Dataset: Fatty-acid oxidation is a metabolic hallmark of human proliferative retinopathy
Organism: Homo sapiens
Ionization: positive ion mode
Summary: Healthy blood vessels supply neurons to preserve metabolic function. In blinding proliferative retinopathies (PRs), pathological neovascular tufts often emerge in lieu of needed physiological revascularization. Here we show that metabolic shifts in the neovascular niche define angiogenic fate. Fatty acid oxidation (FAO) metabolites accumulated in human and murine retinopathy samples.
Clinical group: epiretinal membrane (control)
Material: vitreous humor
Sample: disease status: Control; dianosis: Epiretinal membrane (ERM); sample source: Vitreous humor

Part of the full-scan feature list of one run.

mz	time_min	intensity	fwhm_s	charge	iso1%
244.111	10.10	2.4e5	5	1	16
89.060	10.11	1.9e6	10	-	-
114.091	10.11	1.5e6	13	-	-
266.093	10.11	1.3e5	5	-	-
118.065	10.14	6.7e5	18	-	-
73.065	10.16	2.0e6	2	-	-
89.060	10.16	1.6e6	3	-	-
217.107	10.17	6.2e5	4	-	-
241.155	10.19	4.7e5	31	1	12
89.060	10.20	1.9e6	2	-	-
114.091	10.20	1.4e6	2	-	-
117.091	10.20	8.9e5	27	-	-
144.982	10.20	7.8e5	7	-	-
149.023	10.20	6.8e5	15	-	-
217.107	10.20	6.4e5	3	-	-
125.986	10.21	1.8e6	3	-	-
114.091	10.24	1.3e6	7	-	-
144.982	10.26	8.2e5	13	-	-
217.107	10.28	6.6e5	6	-	-
84.960	10.28	4.7e5	4	-	-
288.922	10.29	2.1e5	158	-	-
162.112	10.32	1.2e6	6	1	7
89.060	10.35	1.8e6	3	-	-
114.091	10.35	1.4e6	15	-	-
89.060	10.38	1.7e6	2	-	-
214.095	10.40	1.3e5	87	-	-
175.144	10.41	1.7e6	5	1	8
182.985	10.41	6.3e5	14	-	-
73.065	10.42	2.1e6	3	-	-
89.060	10.42	1.6e6	3	-	-
141.000	10.42	9.5e5	60	-	-
117.091	10.42	9.0e5	10	-	-
118.065	10.42	6.7e5	17	-	-
130.086	10.42	4.9e5	64	-	-
84.960	10.42	4.5e5	7	-	-
195.102	10.42	1.5e5	65	-	-
154.134	10.43	4.1e5	3	1	8
252.134	10.43	3.9e5	6	1	12
198.124	10.44	2.1e6	6	1	9
220.106	10.44	1.5e6	6	1	8
